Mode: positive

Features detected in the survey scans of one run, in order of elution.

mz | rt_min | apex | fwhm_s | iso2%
102.093 | 5.29 | 2.4e1 | 21 | -
829.200 | 5.30 | 4.6e1 | 5 | -
691.234 | 5.30 | 3.2e1 | 4 | -
589.105 | 5.30 | 1.8e1 | 4 | -
1007.268 | 5.30 | 1.6e1 | 3 | -
708.139 | 5.30 | 1.2e1 | 3 | -
758.210 | 5.30 | 9.1e0 | 5 | -
527.171 | 5.31 | 6.4e1 | 4 | -
999.266 | 5.31 | 1.9e1 | 3 | -
102.015 | 5.31 | 8.1e0 | 9 | -
830.211 | 5.33 | 2.5e1 | 5 | -
845.249 | 5.34 | 2.1e1 | 4 | -
158.008 | 5.34 | 1.6e1 | 15 | -
133.106 | 5.34 | 2.9e1 | 3 | -
114.977 | 5.34 | 1.1e1 | 4 | -
195.147 | 5.35 | 1.9e1 | 4 | -
393.196 | 5.35 | 1.5e1 | 5 | -
169.983 | 5.35 | 1.1e1 | 5 | -
112.963 | 5.36 | 1.1e1 | 6 | -
159.969 | 5.37 | 1.6e1 | 5 | -
100.512 | 5.37 | 1.3e1 | 9 | -
112.019 | 5.39 | 2.7e1 | 7 | -
110.018 | 5.39 | 1.9e1 | 5 | -
835.281 | 5.40 | 1.9e1 | 5 | -
114.973 | 5.40 | 1.3e1 | 7 | -
142.965 | 5.41 | 9.1e0 | 4 | -
775.239 | 5.44 | 1.4e1 | 4 | -
130.013 | 5.44 | 1.1e1 | 8 | -
111.523 | 5.44 | 9.1e0 | 5 | -
130.970 | 5.45 | 6.4e1 | 48 | -
158.008 | 5.45 | 2.0e1 | 5 | -
110.023 | 5.45 | 1.5e1 | 3 | -
155.002 | 5.46 | 2.2e1 | 6 | -
659.215 | 5.48 | 3.3e1 | 5 | -
331.093 | 5.50 | 2.2e1 | 3 | -
833.238 | 5.51 | 1.5e1 | 4 | -
186.963 | 5.51 | 3.3e1 | 14 | -
172.000 | 5.51 | 1.4e1 | 4 | -
177.060 | 5.52 | 1.3e1 | 4 | -
759.214 | 5.53 | 4.3e1 | 4 | -
671.222 | 5.53 | 1.7e1 | 3 | -
159.974 | 5.53 | 1.2e1 | 9 | -
761.234 | 5.54 | 1.7e1 | 4 | -
711.229 | 5.54 | 1.4e1 | 2 | -
100.511 | 5.54 | 1.3e1 | 10 | -
715.211 | 5.55 | 2.8e1 | 4 | -
755.283 | 5.55 | 2.3e1 | 3 | -
102.094 | 5.56 | 1.9e1 | 7 | -
114.972 | 5.56 | 1.2e1 | 4 | -
557.171 | 5.57 | 3.0e1 | 4 | -
111.986 | 5.57 | 1.8e1 | 6 | -
433.261 | 5.58 | 2.2e1 | 3 | -
128.954 | 5.59 | 4.9e1 | 13 | -
115.966 | 5.61 | 1.4e1 | 3 | -
110.019 | 5.61 | 2.0e1 | 16 | -
182.988 | 5.63 | 1.7e1 | 10 | -
659.206 | 5.64 | 5.1e1 | 4 | -
158.007 | 5.64 | 1.8e1 | 11 | -
186.960 | 5.66 | 3.8e1 | 5 | -
112.018 | 5.67 | 2.4e1 | 14 | -
102.014 | 5.67 | 8.1e0 | 3 | -
112.020 | 5.69 | 2.4e1 | 8 | -
567.184 | 5.70 | 2.5e1 | 5 | -
111.990 | 5.70 | 2.0e1 | 7 | -
115.966 | 5.71 | 1.5e1 | 5 | -
111.985 | 5.71 | 1.4e1 | 5 | -
169.986 | 5.71 | 1.1e1 | 4 | -
741.211 | 5.72 | 1.4e1 | 4 | -
691.232 | 5.72 | 3.1e1 | 4 | -
100.508 | 5.72 | 1.4e1 | 6 | -
111.523 | 5.72 | 8.1e0 | 6 | -
186.963 | 5.74 | 3.5e1 | 4 | -
182.984 | 5.75 | 1.4e1 | 3 | -
771.227 | 5.76 | 4.2e1 | 5 | -
102.094 | 5.77 | 2.3e1 | 13 | -
412.048 | 5.78 | 1.2e1 | 5 | -
128.955 | 5.81 | 5.2e1 | 13 | -
112.960 | 5.81 | 1.7e1 | 12 | -
159.967 | 5.81 | 1.3e1 | 3 | -
579.155 | 5.82 | 6.0e1 | 3 | -
114.981 | 5.83 | 1.1e1 | 5 | -
111.518 | 5.83 | 9.3e0 | 3 | -
155.003 | 5.83 | 2.2e1 | 8 | -
210.024 | 5.85 | 1.1e1 | 3 | -
139.996 | 5.85 | 1.1e1 | 5 | -
165.024 | 5.85 | 8.1e0 | 3 | -
169.986 | 5.86 | 1.9e1 | 5 | -
775.209 | 5.87 | 1.0e1 | 2 | -
158.004 | 5.89 | 1.6e1 | 4 | -
139.040 | 5.90 | 3.1e1 | 3 | -
182.983 | 5.90 | 1.8e1 | 5 | -
115.966 | 5.91 | 1.7e1 | 6 | -
121.033 | 5.91 | 1.6e1 | 3 | -
100.511 | 5.91 | 1.5e1 | 18 | -
145.932 | 5.91 | 1.3e1 | 5 | -
111.987 | 5.94 | 2.3e1 | 9 | -
112.019 | 5.94 | 2.1e1 | 7 | -
1048.387 | 5.97 | 1.9e1 | 4 | -
159.973 | 6.00 | 1.4e1 | 5 | -
112.963 | 6.00 | 1.6e1 | 4 | -
